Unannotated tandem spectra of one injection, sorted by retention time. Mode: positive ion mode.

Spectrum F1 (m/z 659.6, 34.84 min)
big peaks, 20-100%	657.5	648.5	643.6	639.6	633.1	615.5	559.5	545.5	391.2	325.1

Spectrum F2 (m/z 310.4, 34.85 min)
small peaks, 0-5%	135.6
mid-size peaks, 5-20%	294.3	275.7	191.5	179.4	163.5	149.5
big peaks, 20-100%	293.3	276.3	275.4

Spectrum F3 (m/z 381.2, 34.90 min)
big peaks, 20-100%	366.7	365.4	363.3	362.4	345.4	336.3	335.4	327.8	319.3	315.3

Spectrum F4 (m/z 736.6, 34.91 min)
mid-size peaks, 5-20%	669.6	401.2	236.3
big peaks, 20-100%	480.4	478.4	474.4	466.3	457.4	456.4	454.4

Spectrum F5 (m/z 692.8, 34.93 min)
small peaks, 0-5%	552.8	550.6
mid-size peaks, 5-20%	553.6	551.8	549.6	538.6	537.6
big peaks, 20-100%	552.5	551.6

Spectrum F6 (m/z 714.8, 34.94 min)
mid-size peaks, 5-20%	658.5	655.5	575.6	559.5
big peaks, 20-100%	672.5	671.5	657.5	574.5	573.5	551.5

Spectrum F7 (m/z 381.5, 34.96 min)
big peaks, 20-100%	364.3	363.3	362.4	341.4	336.4	319.2	315.4	283.5	254.9	238.1

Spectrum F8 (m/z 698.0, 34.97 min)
small peaks, 0-5%	657.6
mid-size peaks, 5-20%	559.5	361.3	359.4	358.4
big peaks, 20-100%	360.4

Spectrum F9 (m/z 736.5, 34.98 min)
mid-size peaks, 5-20%	481.4	479.4	472.4	401.3
big peaks, 20-100%	480.4	478.4	474.5	457.4	456.4	454.4

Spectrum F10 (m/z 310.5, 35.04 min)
mid-size peaks, 5-20%	294.3	293.6	276.4	226.4	219.4	191.4	177.3	149.4
big peaks, 20-100%	293.3	275.4

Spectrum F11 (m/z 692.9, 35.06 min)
small peaks, 0-5%	552.8	550.6	549.6	538.6
mid-size peaks, 5-20%	553.5	551.8	537.6
big peaks, 20-100%	552.5	551.6

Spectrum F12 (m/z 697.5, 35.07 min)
small peaks, 0-5%	554.5
mid-size peaks, 5-20%	361.3	360.6	359.4
big peaks, 20-100%	360.3	358.4

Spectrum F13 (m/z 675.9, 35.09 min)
small peaks, 0-5%	535.5	337.4	319.4	301.4
mid-size peaks, 5-20%	339.4	338.8	336.4	321.4	303.4
big peaks, 20-100%	338.4

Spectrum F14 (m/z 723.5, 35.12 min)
mid-size peaks, 5-20%	703.4	655.6	480.4	442.4	360.4
big peaks, 20-100%	721.6	627.5	413.3	386.3	385.3

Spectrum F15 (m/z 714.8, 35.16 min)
mid-size peaks, 5-20%	655.6	559.5	551.6	376.4	375.4
big peaks, 20-100%	672.5	671.5	657.5	574.6	573.5

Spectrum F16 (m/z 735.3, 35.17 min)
mid-size peaks, 5-20%	693.5	479.4	472.4	236.2
big peaks, 20-100%	480.4	478.4	474.4	457.4	456.4	454.4

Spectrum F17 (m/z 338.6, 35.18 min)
small peaks, 0-5%	240.4	219.4	205.4	135.5
mid-size peaks, 5-20%	322.4	303.7	254.3
big peaks, 20-100%	321.4	304.3	303.4

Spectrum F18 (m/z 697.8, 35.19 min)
small peaks, 0-5%	359.5
mid-size peaks, 5-20%	358.4
big peaks, 20-100%	361.4	360.4

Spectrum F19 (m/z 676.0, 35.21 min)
small peaks, 0-5%	537.6	337.4
mid-size peaks, 5-20%	339.4	336.5	321.4	303.4
big peaks, 20-100%	338.4

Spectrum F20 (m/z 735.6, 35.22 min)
mid-size peaks, 5-20%	669.5	479.4	466.3	455.4
big peaks, 20-100%	480.4	478.4	474.4	457.4	456.5	454.5

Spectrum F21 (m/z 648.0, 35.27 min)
mid-size peaks, 5-20%	602.5	533.8
big peaks, 20-100%	630.6	629.6	601.5	534.5	533.5	338.4	310.3	309.3

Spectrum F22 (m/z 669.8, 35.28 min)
mid-size peaks, 5-20%	652.7	650.6	465.3	428.4	361.4
big peaks, 20-100%	601.2	427.4	413.3	360.4	332.4

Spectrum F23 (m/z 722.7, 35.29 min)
mid-size peaks, 5-20%	720.5	675.5	627.5	480.4	442.4	386.4	360.4
big peaks, 20-100%	655.6	413.3	385.3

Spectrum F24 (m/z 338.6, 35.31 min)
small peaks, 0-5%	240.4	191.4	135.5
mid-size peaks, 5-20%	304.4	282.3	268.3	149.5
big peaks, 20-100%	322.4	321.4	303.4

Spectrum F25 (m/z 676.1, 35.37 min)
small peaks, 0-5%	631.4	629.5	607.6	535.6
mid-size peaks, 5-20%	537.6	339.4	337.4	321.4	303.4
big peaks, 20-100%	338.4

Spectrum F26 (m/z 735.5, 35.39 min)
mid-size peaks, 5-20%	466.3	457.4	401.3	397.3
big peaks, 20-100%	669.6	480.4	478.4	474.4	456.4	454.4

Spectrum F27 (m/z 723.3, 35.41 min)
mid-size peaks, 5-20%	679.5	442.4	386.3	360.4
big peaks, 20-100%	721.5	656.6	655.5	627.5	413.3	385.3

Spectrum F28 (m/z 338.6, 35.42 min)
small peaks, 0-5%	321.7	247.3	205.4	135.6
mid-size peaks, 5-20%	322.3	304.4	219.4	191.4
big peaks, 20-100%	321.3	303.4

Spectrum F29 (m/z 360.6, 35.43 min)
small peaks, 0-5%	345.1	336.0	325.2
mid-size peaks, 5-20%	353.3	343.4	331.3	315.9	299.0
big peaks, 20-100%	342.3	341.4

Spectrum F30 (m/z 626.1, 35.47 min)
mid-size peaks, 5-20%	608.6	360.4	352.3	347.4
big peaks, 20-100%	607.6	383.4	369.4	366.4	365.4	351.4

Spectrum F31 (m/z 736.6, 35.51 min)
big peaks, 20-100%	670.6	669.6	601.2	480.4	478.5	466.2	457.4	456.4	454.4	397.3

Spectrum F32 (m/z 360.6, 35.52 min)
mid-size peaks, 5-20%	343.2	342.4	327.4	292.5	287.3	274.1	273.3	247.0	227.0
big peaks, 20-100%	341.4

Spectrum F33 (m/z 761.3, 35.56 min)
small peaks, 0-5%	624.8	500.4	236.3
mid-size peaks, 5-20%	673.6	499.4	482.4
big peaks, 20-100%	551.6	498.4	481.4	480.4

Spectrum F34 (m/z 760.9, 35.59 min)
small peaks, 0-5%	673.7	671.6	498.7	421.3
mid-size peaks, 5-20%	551.6	499.4	482.4
big peaks, 20-100%	498.4	481.4	480.4

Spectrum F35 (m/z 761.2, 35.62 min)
small peaks, 0-5%	692.8	436.4	393.4
mid-size peaks, 5-20%	673.7	499.4	482.4
big peaks, 20-100%	551.6	498.4	481.4	480.4

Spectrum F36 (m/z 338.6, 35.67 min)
mid-size peaks, 5-20%	322.4	303.7	282.4	205.4	163.5	149.5	135.6
big peaks, 20-100%	321.4	304.4	303.4

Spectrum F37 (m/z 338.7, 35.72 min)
small peaks, 0-5%	240.4	163.5	149.4	135.5
mid-size peaks, 5-20%	322.4	304.4	268.4	247.4
big peaks, 20-100%	321.4	303.4

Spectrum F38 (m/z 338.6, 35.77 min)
small peaks, 0-5%	219.4	212.4	177.5	163.5	149.5
mid-size peaks, 5-20%	282.4
big peaks, 20-100%	322.3	321.4	304.4	303.4

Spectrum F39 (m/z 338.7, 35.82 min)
small peaks, 0-5%	254.4	247.4	177.5	163.5
mid-size peaks, 5-20%	322.4	304.4	240.4	149.6
big peaks, 20-100%	321.4	303.4

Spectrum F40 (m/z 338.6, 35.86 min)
small peaks, 0-5%	268.4	240.4	163.4
mid-size peaks, 5-20%	304.3	282.3	254.4	149.5
big peaks, 20-100%	322.4	321.4	303.4

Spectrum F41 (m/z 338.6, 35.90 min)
small peaks, 0-5%	282.4	268.4	254.4	247.4	163.4
mid-size peaks, 5-20%	322.3	149.5
big peaks, 20-100%	321.4	304.4	303.4

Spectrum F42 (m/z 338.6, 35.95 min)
small peaks, 0-5%	226.4	163.5	135.5
mid-size peaks, 5-20%	322.4	254.4	240.4	149.5
big peaks, 20-100%	321.4	304.4	303.4

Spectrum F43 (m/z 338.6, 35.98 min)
small peaks, 0-5%	212.4	191.4	149.5
mid-size peaks, 5-20%	322.4	304.3	240.4	177.4	163.4
big peaks, 20-100%	321.4	303.4

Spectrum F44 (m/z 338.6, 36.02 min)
small peaks, 0-5%	247.4	163.5	149.5	135.5
mid-size peaks, 5-20%	304.4	240.5	191.5
big peaks, 20-100%	322.4	321.4	303.4

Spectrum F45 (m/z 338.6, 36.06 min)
small peaks, 0-5%	303.8	254.3	163.4	149.5
mid-size peaks, 5-20%	322.3	282.4	268.3
big peaks, 20-100%	321.4	304.4	303.4

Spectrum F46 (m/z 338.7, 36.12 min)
small peaks, 0-5%	254.4	240.4	163.5
mid-size peaks, 5-20%	322.4	304.4	226.4	149.5	135.5
big peaks, 20-100%	321.4	303.4

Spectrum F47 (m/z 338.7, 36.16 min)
small peaks, 0-5%	268.4	233.4
mid-size peaks, 5-20%	322.3	304.4	240.4	226.4	177.4	149.5
big peaks, 20-100%	321.4	303.4

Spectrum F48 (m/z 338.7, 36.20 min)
small peaks, 0-5%	320.4	254.3	240.4	226.4	205.4	177.5
mid-size peaks, 5-20%	322.4
big peaks, 20-100%	321.4	304.3	303.3

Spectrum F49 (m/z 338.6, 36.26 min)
small peaks, 0-5%	233.4	219.4	135.5
mid-size peaks, 5-20%	322.4	304.4	282.4	268.4	149.5
big peaks, 20-100%	321.4	303.4

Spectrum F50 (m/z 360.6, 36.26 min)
small peaks, 0-5%	199.1
big peaks, 20-100%	344.3	343.3	341.4

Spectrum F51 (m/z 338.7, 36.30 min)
small peaks, 0-5%	240.4	233.3	219.4	149.5
mid-size peaks, 5-20%	322.3	268.4	254.4
big peaks, 20-100%	321.4	304.4	303.4

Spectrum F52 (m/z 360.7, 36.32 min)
small peaks, 0-5%	159.2
mid-size peaks, 5-20%	341.4	318.0	261.1	249.1
big peaks, 20-100%	227.0

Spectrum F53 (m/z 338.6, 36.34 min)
small peaks, 0-5%	268.4	233.4	219.4	121.6
mid-size peaks, 5-20%	322.4	304.4	163.5	149.5
big peaks, 20-100%	321.4	303.4

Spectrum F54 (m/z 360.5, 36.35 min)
small peaks, 0-5%	329.1
mid-size peaks, 5-20%	264.1
big peaks, 20-100%	343.4	341.4	330.6	316.1	314.9	255.2	149.4

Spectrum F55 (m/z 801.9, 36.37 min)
mid-size peaks, 5-20%	618.4	465.3	420.3	406.3
big peaks, 20-100%	617.4	604.4	603.4	589.4	419.3	405.3

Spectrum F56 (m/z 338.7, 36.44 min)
small peaks, 0-5%	233.4	219.4	163.4
mid-size peaks, 5-20%	322.4	304.4	282.4	254.4	135.5
big peaks, 20-100%	321.4	303.4

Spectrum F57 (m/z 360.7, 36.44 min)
mid-size peaks, 5-20%	345.2	277.1
big peaks, 20-100%	341.5	323.2	313.4	303.1	269.4	249.0

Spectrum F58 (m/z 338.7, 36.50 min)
small peaks, 0-5%	212.4	163.5	135.5
mid-size peaks, 5-20%	322.4	304.4	282.4	268.4	149.5
big peaks, 20-100%	321.4	303.4

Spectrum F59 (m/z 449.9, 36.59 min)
small peaks, 0-5%	438.4	403.3	379.9	361.4
mid-size peaks, 5-20%	383.4	382.3	339.4
big peaks, 20-100%	381.3	338.4	337.2

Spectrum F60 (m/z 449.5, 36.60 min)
small peaks, 0-5%	431.3	395.4	382.4	379.9	379.3
mid-size peaks, 5-20%	383.4	381.3	339.4
big peaks, 20-100%	338.4	337.3

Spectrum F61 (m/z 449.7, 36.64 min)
small peaks, 0-5%	429.4	382.5	360.4	358.3	338.6
mid-size peaks, 5-20%	383.3	339.4
big peaks, 20-100%	381.3	338.3	337.3

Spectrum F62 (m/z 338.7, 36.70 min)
small peaks, 0-5%	268.4	240.4	226.4	163.5
mid-size peaks, 5-20%	322.3	304.4	303.7	247.4
big peaks, 20-100%	321.4	303.4

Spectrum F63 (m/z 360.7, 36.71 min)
small peaks, 0-5%	251.1
mid-size peaks, 5-20%	354.4	343.2	324.4	260.9	256.0
big peaks, 20-100%	341.4	330.4	310.0	250.1

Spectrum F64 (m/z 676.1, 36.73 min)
small peaks, 0-5%	606.6
mid-size peaks, 5-20%	339.4	338.7	321.4	303.4
big peaks, 20-100%	338.4

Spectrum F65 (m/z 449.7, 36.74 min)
small peaks, 0-5%	403.3	383.2	339.3	338.8
mid-size peaks, 5-20%	382.3	381.3
big peaks, 20-100%	338.3	337.3

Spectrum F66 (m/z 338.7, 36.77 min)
small peaks, 0-5%	321.7	219.4	163.5
mid-size peaks, 5-20%	322.4	303.7	254.4	135.5
big peaks, 20-100%	321.4	304.4	303.4

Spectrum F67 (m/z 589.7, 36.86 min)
big peaks, 20-100%	554.5	545.4	487.4	421.2	420.2	335.3	333.3	313.3	311.3	250.3

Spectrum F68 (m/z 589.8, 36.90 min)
big peaks, 20-100%	587.7	563.6	554.0	545.4	543.4	500.8	360.3	335.3	333.3	313.3

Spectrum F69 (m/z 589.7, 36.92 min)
big peaks, 20-100%	554.4	545.4	544.4	543.4	433.3	421.2	360.4	335.3	333.3	313.3

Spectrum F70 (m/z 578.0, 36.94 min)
mid-size peaks, 5-20%	322.3
big peaks, 20-100%	567.3	360.4	335.4	321.3	313.3	309.2	307.2	299.3	239.2

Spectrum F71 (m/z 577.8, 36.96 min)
big peaks, 20-100%	559.4	441.2	421.3	360.4	335.3	322.4	321.3	313.5	299.3	239.2

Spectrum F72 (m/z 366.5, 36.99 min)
small peaks, 0-5%	296.4	268.3	254.4	233.4
mid-size peaks, 5-20%	350.4	331.7	310.4
big peaks, 20-100%	349.4	332.4	331.4

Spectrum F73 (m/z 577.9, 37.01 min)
big peaks, 20-100%	567.5	559.6	360.4	335.3	322.3	321.3	313.3	299.3	279.3	239.2

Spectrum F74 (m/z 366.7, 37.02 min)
small peaks, 0-5%	349.7	275.3	163.5
mid-size peaks, 5-20%	296.4	282.3	268.3
big peaks, 20-100%	350.4	349.4	332.4	331.4

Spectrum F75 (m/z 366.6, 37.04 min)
small peaks, 0-5%	282.4	254.3
mid-size peaks, 5-20%	350.4	332.4	331.7	310.4	296.3	268.4
big peaks, 20-100%	349.4	331.4

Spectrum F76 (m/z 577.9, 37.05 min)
mid-size peaks, 5-20%	576.1	562.2	361.4	309.3
big peaks, 20-100%	465.3	360.5	335.3	321.3	313.4	299.4

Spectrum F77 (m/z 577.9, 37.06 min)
mid-size peaks, 5-20%	575.4	507.4	338.5	307.3
big peaks, 20-100%	559.4	360.4	335.3	321.3	313.3	299.3

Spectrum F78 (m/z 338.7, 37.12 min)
small peaks, 0-5%	268.4	149.5
mid-size peaks, 5-20%	321.7	247.4	240.4	191.4
big peaks, 20-100%	322.4	321.4	304.4	303.4

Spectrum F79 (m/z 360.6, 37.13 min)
mid-size peaks, 5-20%	299.1	260.5
big peaks, 20-100%	341.3	338.1	316.1	315.1	313.2	303.4	269.1	259.2

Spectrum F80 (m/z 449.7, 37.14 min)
small peaks, 0-5%	447.3	339.4	338.5
mid-size peaks, 5-20%	382.3	381.3	337.5
big peaks, 20-100%	338.3	337.3

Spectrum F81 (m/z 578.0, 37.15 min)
mid-size peaks, 5-20%	568.0	360.4	279.4
big peaks, 20-100%	555.5	523.5	335.3	321.4	313.4	299.4	239.2

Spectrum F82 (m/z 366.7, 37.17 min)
mid-size peaks, 5-20%	310.4	296.3	282.4	261.3	226.3	191.5
big peaks, 20-100%	350.4	349.4	332.4	331.4

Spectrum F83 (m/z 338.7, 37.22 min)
mid-size peaks, 5-20%	321.7	268.4	247.3	226.3	191.4	163.4
big peaks, 20-100%	322.4	321.4	304.4	303.4

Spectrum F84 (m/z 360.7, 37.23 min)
mid-size peaks, 5-20%	344.5	300.4	293.4
big peaks, 20-100%	344.0	341.5	341.2	295.3	283.5	259.1	250.0

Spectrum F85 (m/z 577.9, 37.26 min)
mid-size peaks, 5-20%	561.1	279.2
big peaks, 20-100%	466.9	465.4	360.4	335.3	322.3	321.3	313.3	299.3

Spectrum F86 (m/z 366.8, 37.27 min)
small peaks, 0-5%	149.5
mid-size peaks, 5-20%	350.4	349.7	331.7	296.4	254.4	233.5
big peaks, 20-100%	349.4	332.4	331.4

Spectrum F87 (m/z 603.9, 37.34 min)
big peaks, 20-100%	596.4	573.4	557.5	545.4	535.3	435.3	434.4	347.3	335.3	333.3

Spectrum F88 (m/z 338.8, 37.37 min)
small peaks, 0-5%	282.4	268.4
mid-size peaks, 5-20%	322.4	303.7	254.4	163.5	149.5
big peaks, 20-100%	321.4	304.3	303.4

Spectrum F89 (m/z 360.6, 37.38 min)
big peaks, 20-100%	345.3	342.4	341.1	340.4	316.0	287.4	259.1	257.4	247.0	192.3

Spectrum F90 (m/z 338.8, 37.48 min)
small peaks, 0-5%	303.7
mid-size peaks, 5-20%	322.4	321.6	282.5	254.4	226.5	149.5
big peaks, 20-100%	321.4	304.4	303.4

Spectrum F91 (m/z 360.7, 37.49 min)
big peaks, 20-100%	341.2	315.3	303.2	291.0	261.2	249.0	231.3	218.3	203.3	173.4

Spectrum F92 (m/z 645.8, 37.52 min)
small peaks, 0-5%	578.8
mid-size peaks, 5-20%	579.5	577.8
big peaks, 20-100%	578.5	577.5

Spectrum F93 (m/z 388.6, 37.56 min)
mid-size peaks, 5-20%	289.4
big peaks, 20-100%	369.3	360.4	341.3	332.3	331.3	329.2	303.1	290.3	289.2

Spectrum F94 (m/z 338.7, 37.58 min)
small peaks, 0-5%	268.4	191.4	149.5
mid-size peaks, 5-20%	322.4	304.4	303.7	254.3	240.4
big peaks, 20-100%	321.4	303.4

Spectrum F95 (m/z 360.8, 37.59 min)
mid-size peaks, 5-20%	341.1	331.4	289.1	254.9	175.3
big peaks, 20-100%	342.8	303.0	277.2	225.1	159.3

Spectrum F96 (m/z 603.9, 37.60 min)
big peaks, 20-100%	601.5	566.6	558.5	557.5	434.3	433.4	347.3	335.3	321.2	313.3

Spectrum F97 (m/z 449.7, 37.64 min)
small peaks, 0-5%	395.3	380.0	357.3	351.3	339.4	259.2
mid-size peaks, 5-20%	381.3	360.3
big peaks, 20-100%	338.4	337.3

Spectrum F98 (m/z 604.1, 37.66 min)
big peaks, 20-100%	592.3	557.4	537.3	535.6	434.3	433.3	347.3	335.3	313.4	267.2

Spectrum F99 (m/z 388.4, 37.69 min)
mid-size peaks, 5-20%	370.5	360.3	351.4	328.0	322.0	290.2	287.3	275.0	215.4
big peaks, 20-100%	289.2

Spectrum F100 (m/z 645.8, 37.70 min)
small peaks, 0-5%	578.7
mid-size peaks, 5-20%	579.6	577.8
big peaks, 20-100%	578.5	577.6

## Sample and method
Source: Actinobacteria
Instrument: amaZon ETD
Study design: Extracts of marine actinomycete strains from a culture library were grown in IPS-2 medium and extracted with ethyl acetate or butanol for metabolomic profiling. The design compares strains and extraction solvents, with no replicates.
Preparation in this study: 1 L cultures in IPS-2 medium extracted with EtOAc or BuOH; 100 ug analysed by LC-MS/MS on amaZon ETD ion trap.
Sample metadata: extract: butanol; method: amaZon ETD ion trap; medium: IPS-2; strain: CNQ796
Data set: actinomycete CNQ796, CNQ027, CNP993, CNP994, CNT335, CNX449, CNX657 extracts
